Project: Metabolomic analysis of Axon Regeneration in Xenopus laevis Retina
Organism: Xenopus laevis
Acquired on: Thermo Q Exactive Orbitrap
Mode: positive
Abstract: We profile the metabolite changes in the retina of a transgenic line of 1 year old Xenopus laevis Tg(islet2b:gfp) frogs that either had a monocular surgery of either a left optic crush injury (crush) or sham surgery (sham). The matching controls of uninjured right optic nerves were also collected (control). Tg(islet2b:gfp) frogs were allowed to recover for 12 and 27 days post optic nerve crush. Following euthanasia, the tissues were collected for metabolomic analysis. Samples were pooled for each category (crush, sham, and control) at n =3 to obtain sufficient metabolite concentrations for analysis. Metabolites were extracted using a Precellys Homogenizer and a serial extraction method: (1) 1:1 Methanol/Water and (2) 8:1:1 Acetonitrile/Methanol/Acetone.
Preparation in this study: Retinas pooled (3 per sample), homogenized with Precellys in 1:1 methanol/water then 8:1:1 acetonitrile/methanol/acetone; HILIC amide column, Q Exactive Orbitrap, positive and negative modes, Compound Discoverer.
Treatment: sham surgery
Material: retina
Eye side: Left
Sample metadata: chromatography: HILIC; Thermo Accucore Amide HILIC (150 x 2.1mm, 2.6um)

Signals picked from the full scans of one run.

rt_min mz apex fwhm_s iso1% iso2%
13.10 282.315 5.6e5 4 16 -
13.10 75.100 5.2e5 4 - -
13.10 313.197 5.1e5 4 14 -
13.10 95.061 4.8e5 4 - -
13.10 106.046 3.8e5 4 - -
13.10 300.325 3.5e5 4 14 -
13.10 217.104 3.2e5 4 - -
13.10 111.092 2.9e5 4 - -
13.10 353.144 2.6e5 4 26 -
13.10 118.123 2.6e5 4 8 -
13.10 167.154 2.5e5 4 9 20
13.10 263.088 2.5e5 4 19 -
13.10 324.150 2.4e5 4 - -
13.10 146.117 2.4e5 4 - -
13.10 100.112 2.3e5 4 - -
13.10 360.361 2.2e5 4 25 -
13.10 87.100 2.1e5 4 - -
13.10 337.145 2.0e5 5 - -
13.10 261.130 2.0e5 4 - -
13.10 103.095 1.9e5 4 - -
13.10 331.208 1.7e5 4 - -
13.10 305.156 1.7e5 4 - -
13.10 81.045 1.4e5 4 - -
13.10 255.156 1.4e5 4 - -
13.10 308.242 1.4e5 4 19 -
13.10 97.076 1.3e5 5 - -
13.10 130.159 1.3e5 4 9 -
13.10 132.102 1.3e5 4 - -
13.10 121.016 1.3e5 4 - -
13.17 332.330 8.4e5 4 25 3
13.17 273.166 8.2e5 4 14 -
13.17 298.310 7.1e5 4 21 -
13.17 304.299 6.1e5 4 18 3
13.17 256.299 5.6e5 4 16 -
13.17 113.107 5.6e5 4 7 -
13.17 352.181 5.2e5 4 28 2
13.17 282.315 5.0e5 4 20 -
13.17 279.092 4.8e5 4 19 -
13.17 313.198 4.3e5 4 16 -
13.17 203.175 3.8e5 4 11 -
13.17 146.117 3.5e5 4 6 4
13.17 217.104 3.2e5 4 9 -
13.17 88.112 3.1e5 7 - -
13.17 167.154 2.9e5 4 11 16
13.17 300.325 2.7e5 4 22 -
13.17 353.144 2.5e5 4 27 3
13.17 337.145 2.5e5 4 25 -
13.17 263.088 2.5e5 4 27 -
13.17 118.123 2.3e5 4 9 -
13.17 360.361 2.2e5 4 20 -
13.17 144.982 2.2e5 4 - -
13.17 215.125 2.1e5 4 8 -
13.17 79.990 2.0e5 3 - -
13.17 155.144 1.9e5 4 8 -
13.17 255.156 1.8e5 4 14 -
13.17 305.156 1.6e5 4 - -
13.17 261.130 1.5e5 4 - -
13.17 331.208 1.4e5 4 17 -
13.17 132.102 1.4e5 4 9 16
13.17 226.951 1.3e5 4 - -
13.17 111.092 1.3e5 4 - -
13.17 277.113 1.3e5 4 17 -
13.17 125.107 1.2e5 4 - -
13.22 74.097 1.2e6 6 - -
13.22 79.990 1.3e5 4 - -
13.29 79.990 1.4e5 4 - -
13.34 167.154 1.1e6 3 10 16
13.34 87.100 1.0e6 3 - -
13.34 324.150 9.7e5 3 21 -
13.34 313.198 9.0e5 3 14 -
13.34 118.123 8.5e5 3 - -
13.34 217.104 7.9e5 3 - -
13.34 360.361 6.3e5 3 30 -
13.34 155.144 6.2e5 3 6 -
13.34 100.112 5.7e5 3 - -
13.34 337.145 5.3e5 4 - -
13.34 277.113 4.2e5 3 - -
13.34 130.159 4.1e5 3 - -
13.34 261.130 4.0e5 3 - -
13.34 116.107 4.0e5 3 - -
13.34 123.079 3.9e5 4 - -
13.34 125.107 3.8e5 3 - -
13.34 215.125 3.8e5 3 - -
13.34 305.156 3.8e5 4 - -
13.34 331.208 3.7e5 3 13 -
13.34 119.118 3.5e5 3 - -
13.34 81.045 3.4e5 3 - -
13.34 196.206 3.3e5 3 20 -
13.34 346.309 3.0e5 3 23 -
13.34 153.138 2.9e5 3 - -
13.34 308.242 2.7e5 3 11 -
13.34 255.156 2.7e5 4 - -
13.34 139.123 2.5e5 6 - -
13.34 240.180 2.5e5 3 - -
13.34 336.273 2.3e5 8 14 -
13.34 182.190 2.2e5 3 - -
13.34 330.315 2.2e5 9 22 -
13.34 296.242 2.2e5 3 - -
13.34 114.128 2.1e5 3 - -
13.34 94.065 2.1e5 3 - -
13.34 106.111 2.0e5 3 - -
13.34 193.133 2.0e5 3 - -
13.34 228.268 1.9e5 10 - -
13.34 664.461 1.9e5 3 - -
13.34 205.191 1.8e5 3 - -
13.34 106.086 1.8e5 3 - -
13.34 127.123 1.7e5 4 - -
13.34 302.283 1.6e5 10 - -
13.34 318.291 1.6e5 4 - -
13.34 340.320 1.5e5 6 - -
13.34 222.170 1.3e5 4 - -
13.34 141.138 1.3e5 4 - -
13.34 268.211 1.3e5 3 - -
13.36 146.117 1.3e6 3 9 -
13.36 300.325 1.0e6 3 19 -
13.36 79.990 9.3e5 3 - -
13.36 263.088 8.5e5 3 19 -
13.36 95.061 8.4e5 4 - -
13.36 353.144 8.3e5 3 25 -
13.36 132.102 6.6e5 3 - -
13.36 111.092 5.7e5 4 - -
13.36 296.294 4.7e5 3 18 -
13.36 144.982 4.1e5 3 6 50
13.36 97.076 3.0e5 4 - -
13.36 342.336 2.7e5 5 19 -
13.36 597.338 2.6e5 3 44 -
13.36 101.108 2.5e5 4 - -
13.36 493.312 2.4e5 3 - -
13.36 641.365 2.4e5 3 - -
13.36 270.278 2.3e5 4 - -
13.36 226.951 2.3e5 4 - -
13.36 553.312 2.3e5 3 - -
13.36 414.335 2.2e5 10 - -
13.36 576.409 2.2e5 9 35 -
13.36 312.289 2.1e5 4 21 -
13.36 532.383 2.1e5 3 40 -
13.36 685.391 2.1e5 4 36 -
13.36 106.065 2.0e5 4 - -
13.36 108.081 2.0e5 4 - -
13.36 349.182 2.0e5 4 19 -
13.36 371.091 1.9e5 4 - -
13.36 160.133 1.9e5 12 - -
13.36 318.278 1.7e5 6 - -
13.36 368.351 1.7e5 3 - -
13.36 254.284 1.6e5 4 - -
13.36 348.325 1.5e5 9 - -
13.36 729.417 1.4e5 3 - -
13.36 365.156 1.4e5 3 - -
13.36 150.127 1.3e5 3 - -
13.36 387.086 1.3e5 5 - -
13.36 509.286 1.3e5 6 - -
13.36 488.357 1.3e5 6 - -
13.36 106.114 1.3e5 5 - -
13.36 326.377 1.2e5 10 - -
13.43 279.092 1.1e6 5 - -
13.43 155.144 5.1e5 5 - -
13.43 132.102 4.1e5 5 - -
13.43 215.125 3.1e5 5 - -
13.43 182.190 1.9e5 5 - -
13.43 153.138 1.9e5 6 - -
13.43 119.118 1.8e5 6 - -
13.43 240.180 1.6e5 4 - -
13.43 664.461 1.3e5 5 - -
13.46 313.197 1.0e6 5 18 -
13.46 300.325 9.7e5 6 - -
13.46 263.088 8.9e5 5 - -
13.46 146.117 8.2e5 6 - -
13.46 167.154 7.9e5 6 - -
13.46 118.123 7.1e5 6 - -
13.46 353.144 7.0e5 6 - -
13.46 217.104 7.0e5 6 - -
13.46 360.361 6.1e5 6 - -
13.46 106.046 5.5e5 4 - -
13.46 87.092 5.4e5 6 - -
13.46 261.130 4.3e5 6 - -
13.46 296.294 4.1e5 5 - -
13.46 95.061 4.1e5 5 - -
13.46 277.113 4.0e5 6 28 -
13.46 331.208 3.7e5 5 - -
13.46 121.016 3.5e5 5 - -
13.46 116.107 3.3e5 6 - -
13.46 597.338 3.1e5 5 - -
13.46 115.123 3.1e5 4 - -
13.46 346.309 3.1e5 6 - -
13.46 493.312 3.1e5 5 - -
13.46 537.338 3.0e5 4 42 -
13.46 620.435 2.9e5 10 - -
13.46 130.159 2.7e5 6 - -
13.46 641.364 2.7e5 6 41 -
13.46 202.180 2.6e5 5 - -
13.46 553.312 2.5e5 5 52 -
13.46 81.045 2.3e5 6 - -
13.46 625.390 2.3e5 10 - -
13.46 532.383 2.3e5 7 - -
13.46 280.299 2.0e5 5 - -
13.46 449.286 1.9e5 7 - -
13.46 100.112 1.8e5 6 - -
13.46 393.208 1.8e5 10 - -
13.46 169.160 1.7e5 7 - -
13.46 368.351 1.5e5 6 - -
